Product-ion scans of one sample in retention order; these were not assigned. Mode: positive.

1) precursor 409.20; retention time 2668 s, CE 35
337.13 (999)
353.16 (221)
391.18 (69)

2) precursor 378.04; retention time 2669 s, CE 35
309.98 (999)

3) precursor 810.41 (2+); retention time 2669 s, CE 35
308.29 (21)
456.27 (24)
665.88 (87)
666.52 (67)
679.80 (289)
680.50 (266)
722.40 (85)
723.04 (79)
727.65 (44)
736.57 (999)
737.45 (84)
788.11 (192)
789.02 (21)
793.10 (68)
793.92 (27)
802.08 (21)
994.49 (48)
1065.43 (86)
1066.54 (36)
1164.56 (180)
1165.54 (95)
1166.55 (20)
1221.55 (78)
1222.63 (37)

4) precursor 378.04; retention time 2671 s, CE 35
309.98 (999)

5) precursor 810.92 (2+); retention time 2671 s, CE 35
308.21 (36)
439.17 (26)
456.28 (33)
538.40 (28)
666.11 (252)
666.99 (24)
671.30 (26)
680.05 (847)
681.01 (66)
722.66 (268)
727.72 (86)
728.64 (23)
736.36 (999)
737.01 (708)
788.08 (297)
788.93 (29)
793.17 (128)
794.01 (54)
801.41 (29)
802.10 (29)
994.41 (65)
995.49 (32)
1065.46 (143)
1066.49 (58)
1164.53 (262)
1165.58 (154)
1221.57 (122)
1222.64 (75)

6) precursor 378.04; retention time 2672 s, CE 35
309.98 (999)

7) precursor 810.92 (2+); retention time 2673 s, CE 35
308.11 (26)
666.09 (150)
680.07 (531)
680.96 (37)
722.65 (142)
723.52 (21)
727.74 (62)
736.58 (999)
737.46 (92)
788.07 (177)
788.95 (25)
792.80 (43)
793.66 (70)
801.74 (36)
994.51 (28)
1065.48 (79)
1066.49 (37)
1164.51 (177)
1165.56 (97)
1221.53 (83)
1222.61 (48)

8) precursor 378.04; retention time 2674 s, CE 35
309.98 (999)

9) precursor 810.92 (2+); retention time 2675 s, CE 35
666.09 (156)
680.07 (484)
681.04 (46)
722.60 (142)
727.72 (42)
736.57 (999)
737.44 (72)
787.91 (117)
788.67 (71)
793.29 (72)
794.04 (25)
802.12 (33)
994.44 (34)
1065.46 (68)
1066.50 (36)
1164.51 (160)
1165.54 (81)
1221.56 (64)
1222.58 (40)

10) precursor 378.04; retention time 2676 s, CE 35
309.96 (999)

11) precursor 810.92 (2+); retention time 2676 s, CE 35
308.17 (49)
439.05 (26)
456.29 (26)
538.30 (31)
609.38 (23)
665.84 (118)
666.55 (113)
671.28 (35)
679.79 (477)
680.48 (433)
722.40 (131)
723.24 (83)
727.73 (78)
728.55 (27)
736.36 (999)
737.00 (711)
788.07 (273)
789.02 (25)
792.70 (45)
793.58 (106)
801.72 (67)
994.50 (67)
1065.50 (114)
1066.53 (66)
1164.52 (244)
1165.57 (159)
1221.61 (139)
1222.64 (63)

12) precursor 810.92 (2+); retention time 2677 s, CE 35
308.24 (22)
456.25 (21)
538.31 (21)
665.84 (58)
666.50 (80)
679.83 (331)
680.51 (225)
722.66 (133)
727.65 (46)
728.52 (22)
736.57 (999)
737.47 (78)
788.15 (185)
789.05 (25)
793.15 (86)
794.04 (37)
801.73 (45)
994.45 (36)
995.47 (22)
1065.50 (74)
1066.50 (33)
1164.54 (169)
1165.56 (95)
1221.56 (69)
1222.65 (41)

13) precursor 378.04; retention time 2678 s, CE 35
309.98 (999)

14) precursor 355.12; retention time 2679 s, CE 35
299.09 (999)

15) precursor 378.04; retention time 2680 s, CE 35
309.97 (999)

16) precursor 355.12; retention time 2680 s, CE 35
299.13 (999)

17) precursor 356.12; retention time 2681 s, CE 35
299.10 (592)
300.07 (999)

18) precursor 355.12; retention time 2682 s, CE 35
299.11 (999)

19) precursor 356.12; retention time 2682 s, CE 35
299.17 (999)
300.10 (689)

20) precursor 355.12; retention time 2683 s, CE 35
299.11 (999)

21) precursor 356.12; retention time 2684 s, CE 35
299.10 (415)
300.09 (999)

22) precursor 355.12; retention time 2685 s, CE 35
299.08 (999)

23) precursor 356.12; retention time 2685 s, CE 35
299.17 (474)
300.13 (999)

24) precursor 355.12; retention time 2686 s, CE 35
299.10 (999)

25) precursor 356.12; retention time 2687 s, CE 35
299.10 (615)
300.09 (999)

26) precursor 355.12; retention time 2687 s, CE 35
299.11 (999)

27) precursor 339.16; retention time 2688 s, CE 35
267.21 (42)
283.12 (20)
321.20 (999)

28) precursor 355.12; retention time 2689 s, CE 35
299.10 (999)

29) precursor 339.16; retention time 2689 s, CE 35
267.10 (38)
321.17 (999)

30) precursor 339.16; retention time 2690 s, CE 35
267.17 (33)
321.19 (999)

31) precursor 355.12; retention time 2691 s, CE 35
299.10 (999)

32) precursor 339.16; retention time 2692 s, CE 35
267.11 (32)
321.19 (999)

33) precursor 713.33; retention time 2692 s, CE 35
260.81 (91)
316.27 (78)
318.74 (66)
331.21 (105)
347.31 (178)
372.40 (80)
386.80 (67)
390.30 (79)
455.51 (199)
460.97 (71)
486.78 (84)
514.47 (150)
534.30 (183)
550.16 (75)
551.39 (349)
597.48 (133)
600.31 (164)
601.47 (66)
606.45 (80)
611.39 (72)
629.41 (128)
651.43 (85)
657.35 (77)
668.63 (73)
669.39 (298)
685.55 (77)
695.25 (999)
704.06 (67)

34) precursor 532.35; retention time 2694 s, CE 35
233.07 (210)
243.34 (108)
269.29 (101)
306.37 (90)
326.35 (90)
335.34 (498)
346.29 (265)
349.26 (212)
353.09 (834)
361.06 (106)
365.69 (352)
368.36 (87)
420.53 (176)
429.36 (150)
442.41 (116)
454.07 (123)
461.28 (98)
471.10 (298)
472.24 (205)
473.68 (96)
475.93 (90)
477.07 (273)
486.56 (76)
497.48 (999)
505.37 (127)
514.55 (159)
515.35 (84)
516.60 (81)

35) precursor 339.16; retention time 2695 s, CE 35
267.12 (34)
321.20 (999)

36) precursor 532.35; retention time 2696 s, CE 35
159.04 (240)
229.20 (152)
243.24 (100)
252.31 (207)
261.20 (172)
349.21 (368)
350.26 (527)
353.37 (999)
357.27 (105)
365.47 (114)
386.46 (117)
402.46 (418)
404.32 (175)
412.60 (203)
419.43 (130)
433.51 (112)
460.39 (300)
472.09 (261)
474.29 (95)
477.43 (130)
489.33 (242)
497.19 (757)
502.57 (348)
504.02 (173)
505.05 (754)
514.28 (255)
514.93 (813)
515.64 (544)

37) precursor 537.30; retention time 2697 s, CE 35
185.17 (300)
203.02 (999)
259.11 (879)
260.30 (29)
277.30 (25)
301.40 (28)
357.19 (49)
375.33 (848)
413.34 (20)
429.31 (67)
481.42 (92)
519.36 (123)

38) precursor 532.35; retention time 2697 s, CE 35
243.30 (285)
335.51 (268)
336.42 (117)
350.20 (156)
353.35 (999)
363.22 (253)
365.02 (183)
383.30 (155)
393.14 (190)
395.37 (158)
424.08 (167)
427.20 (209)
433.56 (189)
461.16 (231)
472.40 (116)
473.22 (420)
476.39 (533)
477.43 (255)
486.23 (291)
487.40 (272)
489.15 (201)
491.31 (122)
497.32 (714)
502.34 (128)
503.99 (164)
505.31 (112)
514.33 (220)
515.28 (163)

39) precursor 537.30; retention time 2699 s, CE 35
184.97 (269)
203.15 (774)
259.13 (999)
260.32 (35)
277.26 (21)
357.26 (33)
373.47 (21)
375.35 (853)
376.35 (27)
407.32 (42)
429.07 (40)
447.44 (31)
481.32 (85)
519.28 (43)

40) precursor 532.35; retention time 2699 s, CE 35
288.22 (659)
306.37 (721)
312.74 (534)
328.61 (183)
349.68 (900)
352.44 (447)
353.20 (757)
357.07 (249)
396.65 (230)
401.09 (251)
411.00 (513)
432.48 (325)
443.86 (505)
458.64 (360)
460.15 (224)
461.44 (227)
472.32 (180)
475.40 (704)
486.30 (684)
488.43 (304)
489.38 (375)
497.30 (942)
504.14 (272)
505.36 (246)
514.52 (826)
515.16 (999)
516.15 (206)
518.24 (384)

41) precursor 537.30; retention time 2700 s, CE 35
184.98 (231)
203.08 (999)
259.05 (928)
279.60 (23)
287.26 (28)
357.24 (48)
375.31 (903)
376.33 (24)
417.40 (22)
429.43 (97)
481.42 (86)
492.49 (22)
519.40 (126)
520.67 (49)

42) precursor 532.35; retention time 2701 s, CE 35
195.10 (256)
273.50 (167)
281.43 (273)
291.29 (442)
296.24 (366)
303.26 (187)
338.30 (173)
351.42 (278)
353.41 (252)
368.66 (354)
389.00 (121)
396.45 (148)
448.03 (242)
449.71 (169)
455.23 (199)
460.32 (364)
470.62 (291)
472.39 (499)
473.67 (234)
488.34 (309)
489.09 (287)
496.24 (710)
497.22 (335)
501.44 (341)
502.40 (106)
504.18 (380)
514.34 (999)
518.31 (540)

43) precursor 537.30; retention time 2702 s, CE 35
185.14 (188)
203.14 (999)
259.17 (900)
301.16 (27)
357.32 (25)
375.26 (889)
376.10 (28)
429.46 (98)
481.11 (117)
519.19 (250)

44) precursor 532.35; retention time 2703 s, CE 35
307.13 (199)
313.50 (139)
327.71 (270)
349.22 (151)
350.29 (110)
381.98 (105)
388.23 (165)
397.50 (117)
399.54 (267)
401.24 (368)
403.18 (108)
408.23 (193)
444.81 (113)
460.26 (184)
461.30 (194)
473.31 (129)
474.12 (147)
476.46 (103)
486.79 (131)
489.16 (100)
490.12 (127)
496.21 (107)
497.45 (209)
499.47 (186)
501.26 (195)
504.51 (192)
514.25 (999)
516.57 (120)

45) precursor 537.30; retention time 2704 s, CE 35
185.15 (272)
203.08 (999)
259.18 (991)
260.29 (31)
277.12 (28)
301.14 (50)
326.99 (20)
349.08 (29)
357.29 (60)
360.96 (39)
375.30 (892)
376.25 (26)
429.20 (36)
440.93 (22)
481.46 (161)
496.41 (37)
519.34 (97)

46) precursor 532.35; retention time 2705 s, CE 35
207.28 (130)
261.64 (385)
264.81 (173)
296.28 (126)
339.15 (126)
349.26 (459)
353.34 (301)
365.26 (120)
368.08 (251)
379.56 (253)
394.31 (142)
426.38 (109)
439.71 (253)
440.90 (126)
444.36 (165)
447.20 (131)
453.30 (134)
461.19 (156)
473.40 (541)
476.34 (240)
487.45 (284)
488.38 (166)
497.29 (971)
499.59 (395)
504.16 (153)
514.26 (999)
515.10 (439)
518.17 (234)

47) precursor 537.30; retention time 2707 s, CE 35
185.10 (288)
203.15 (999)
204.11 (31)
259.21 (956)
276.94 (28)
279.64 (40)
301.25 (36)
375.31 (695)
401.36 (31)
429.28 (91)
447.05 (28)
465.27 (31)
481.29 (95)
519.37 (281)

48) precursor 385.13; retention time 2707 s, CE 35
329.09 (999)

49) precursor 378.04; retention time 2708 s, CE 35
309.98 (999)

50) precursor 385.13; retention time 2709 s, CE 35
329.09 (999)

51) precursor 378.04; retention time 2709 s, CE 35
309.97 (999)

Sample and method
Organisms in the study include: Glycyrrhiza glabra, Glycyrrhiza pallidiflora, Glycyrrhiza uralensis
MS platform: LTQ-FT (Thermo Fisher Scientific)
Sample: organism: Glycyrrhiza pallidiflora; isolate: KDRI2022_SE34_GP0001; tissue: leaf
Data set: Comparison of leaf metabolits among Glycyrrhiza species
